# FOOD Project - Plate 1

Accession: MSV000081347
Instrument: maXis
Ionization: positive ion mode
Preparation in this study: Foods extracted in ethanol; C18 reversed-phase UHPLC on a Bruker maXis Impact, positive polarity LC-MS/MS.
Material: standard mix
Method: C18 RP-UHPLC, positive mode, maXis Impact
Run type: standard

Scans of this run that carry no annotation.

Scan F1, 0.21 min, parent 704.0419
644.0119|100
645.0136|17
602.0263|6
643.9144|6
622.0327|5

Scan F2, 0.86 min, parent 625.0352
622.0292|100
623.0317|19
540.0059|10
477.9893|4
558.0162|3
393.9703|2
475.9934|2
455.9870|2
541.0079|1
415.9730|1
413.9770|1
331.9535|1

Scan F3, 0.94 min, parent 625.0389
622.0289|100
623.0322|18
540.0062|10
477.9900|4
558.0153|3
393.9697|2
475.9944|2
455.9878|2
541.0093|2
413.9779|1
415.9725|1

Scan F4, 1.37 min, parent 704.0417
644.0126|100
602.0226|16
645.0122|9
643.8622|5

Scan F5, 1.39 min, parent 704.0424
644.0118|100
645.0173|21
602.0257|12
643.8754|6
622.0217|6
685.9706|6

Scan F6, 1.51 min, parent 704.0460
644.0137|100
645.0164|13
602.0184|12
622.0297|6

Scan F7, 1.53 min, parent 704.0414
644.0126|100
645.0079|17
602.0150|10
622.0284|5

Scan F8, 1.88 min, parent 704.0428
644.0089|100
645.0164|14
602.0154|5

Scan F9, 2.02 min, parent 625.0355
622.0294|100
623.0319|20
540.0061|10
558.0157|4
477.9893|4
475.9936|3
393.9705|2
455.9865|2
415.9733|1
541.0075|1
413.9772|1
331.9538|1

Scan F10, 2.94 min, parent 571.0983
301.0729|100
293.0136|12
302.0765|12
303.0728|4
226.0263|3
294.0166|2
319.0831|2
345.0035|1
146.0684|1
271.0335|1
295.1138|1
301.0006|1
311.0245|1

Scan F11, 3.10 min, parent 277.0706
189.0203|100
161.0246|27
207.0274|22
133.0290|15
190.0211|13
162.0268|6
189.0506|5
145.0260|5
201.0488|5
204.0448|5

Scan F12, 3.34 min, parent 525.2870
525.2886|100
184.0778|20

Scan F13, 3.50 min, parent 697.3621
697.3632|100
622.0255|2

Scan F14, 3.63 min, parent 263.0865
191.0339|100
203.0702|90
175.0393|35
107.0501|25
135.0445|21
204.0744|13
192.0386|12
189.0208|12
147.0453|10
187.0399|8
245.0738|7
163.0385|6
145.0386|6
151.0387|5
176.0413|4
263.0880|4
215.0700|4
227.0671|4
131.0490|4
159.0446|3
136.0495|3
187.0764|2
217.0856|2
119.0496|2
187.0119|2
155.0631|2
164.0453|2
98.9863|2
161.0240|2
91.0556|2
188.0451|2
144.9937|2
190.0196|2
129.0704|2

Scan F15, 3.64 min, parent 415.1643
263.0808|100
245.0708|87
227.0595|27
264.0816|15
246.0756|11
281.0909|8
415.1612|6
368.9491|3
265.0001|3
209.0542|3

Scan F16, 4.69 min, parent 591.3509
278.1908|100
279.1935|21
233.1321|14
89.0596|4

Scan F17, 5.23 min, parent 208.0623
184.1136|100
196.5539|27
113.9640|14

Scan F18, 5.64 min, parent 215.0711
212.1068|100
184.1126|89
185.1158|13
121.0173|12
213.1096|10
103.0081|9
139.0276|8
156.0814|7
149.9407|6
196.1103|5
90.9041|4
190.0473|4
92.9018|4
168.0811|3
199.0545|3
56.9667|3
131.9296|3
128.0613|3

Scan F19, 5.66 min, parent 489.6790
342.1181|100
328.1026|49
333.1140|30
268.0967|28
314.0867|22
343.1207|11
319.0982|10
334.0986|8
388.1078|8
489.6791|7
269.1007|5
329.1046|5
316.0857|4
305.0832|3
286.1080|3
378.0857|3
344.1155|2
315.0908|2
333.3399|2
360.0764|2
335.1028|2
389.1103|2
354.1286|1
370.0983|1
330.0984|1

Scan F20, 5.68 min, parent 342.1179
268.0967|100
334.0975|28
328.1013|15
212.1070|15
269.0994|14
316.0866|12
286.1100|12
314.0873|12
298.0750|5
184.1124|5
332.0602|5
333.1133|4
335.1011|4
268.0503|3
317.0892|3
270.1059|2
305.0773|2
185.1134|2
329.1083|2

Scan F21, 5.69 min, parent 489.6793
342.1184|100
268.0988|47
328.1027|45
333.1141|38
314.0894|38
319.1012|18
388.1074|15
343.1172|13
334.1010|9
286.1120|7
342.0723|7
316.0829|6
390.1074|5
489.6784|5
329.1093|5

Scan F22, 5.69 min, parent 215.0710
184.1114|100
212.1081|83
185.1169|19
149.9411|19
90.9046|17
151.9394|17
131.9309|15
213.1105|10
110.9118|9

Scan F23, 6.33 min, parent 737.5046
737.5053|100

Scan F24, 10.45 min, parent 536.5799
536.5767|100
282.2810|18
284.2956|8
283.2813|6
281.2998|5

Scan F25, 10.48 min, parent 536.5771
536.5781|100
282.2781|10
284.2911|6
299.3092|5

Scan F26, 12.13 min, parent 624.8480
622.0279|100
623.0319|20
226.9512|16
216.9224|10
540.0050|9
158.9639|5
477.9891|4
90.9773|4
558.0176|3
218.9209|3
393.9719|3
475.9983|2
352.8978|1
413.9735|1
455.9927|1
331.9542|1
541.0089|1
415.9745|1
227.9552|1

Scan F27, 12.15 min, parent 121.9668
83.0619|100
62.9313|63
64.9301|28
107.0613|23
107.0740|23
121.9666|17

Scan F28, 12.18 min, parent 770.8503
195.0022|100
226.9497|16
575.5039|12
576.4990|6
184.0743|6
597.4860|6
158.9635|5
176.9898|4
362.9239|4
90.9796|3
216.9199|3
598.4823|3

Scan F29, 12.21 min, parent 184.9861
116.9722|100
113.9643|46
118.9678|40
97.9699|40
131.9748|37
117.9799|25
136.9544|16
118.9428|11
126.9677|11
119.9755|11
132.9604|10
115.9792|8
159.9703|6
102.9547|5
98.9698|5
141.9595|5
114.9578|5
128.9632|5
93.9567|4
134.9815|4
96.9389|4
90.9493|4
104.9501|4
154.9621|3
127.9758|3
56.9449|3
55.9403|3
149.9843|3
148.9608|3
57.9396|2
128.9398|2
133.9608|2
58.9466|2
84.9471|2
111.9687|2
139.9928|2
